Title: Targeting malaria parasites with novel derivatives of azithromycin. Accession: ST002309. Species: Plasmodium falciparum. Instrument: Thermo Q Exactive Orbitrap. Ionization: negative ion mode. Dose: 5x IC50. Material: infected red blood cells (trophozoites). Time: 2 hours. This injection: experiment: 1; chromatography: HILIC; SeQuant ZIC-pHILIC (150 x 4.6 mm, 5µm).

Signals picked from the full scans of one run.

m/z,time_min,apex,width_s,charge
640.379,18.57,1.1e5,31,1
272.914,18.60,5.6e4,32,-
290.968,18.60,4.9e4,12,-
548.788,18.60,4.4e4,25,-
608.719,18.60,3.4e4,24,-
775.467,18.62,1.9e5,102,1
186.965,18.62,1.7e5,51,-
551.298,18.62,1.1e5,52,-
604.070,18.64,1.9e5,14,1
592.746,18.64,7.1e4,24,-
702.040,18.64,4.3e4,11,-
614.727,18.64,4.0e4,22,-
354.062,18.65,2.4e5,13,1
96.957,18.65,1.0e5,12,-
494.773,18.69,5.6e4,24,-
180.943,18.70,7.9e4,53,-
246.977,18.70,7.7e4,27,-
196.932,18.72,1.5e5,25,-
195.927,18.72,1.1e5,23,-
254.865,18.72,7.9e4,60,-
690.720,18.72,5.0e4,31,-
218.915,18.72,4.9e4,41,-
194.909,18.72,4.6e4,23,-
316.873,18.72,3.7e4,19,-
352.834,18.74,9.3e4,26,-
336.860,18.75,1.8e5,22,-
472.788,18.75,9.6e4,25,-
570.768,18.75,7.9e4,35,-
176.917,18.75,6.9e4,23,-
330.851,18.75,6.0e4,25,-
669.253,18.75,3.6e4,40,-
314.878,18.77,1.9e5,21,-
98.956,18.77,1.7e5,32,-
238.891,18.77,1.6e5,33,-
456.816,18.77,1.0e5,26,-
136.953,18.77,6.5e4,40,-
668.742,18.77,4.8e4,27,-
548.781,18.77,4.2e4,11,-
120.938,18.77,3.4e4,32,-
434.837,18.79,9.5e4,22,-
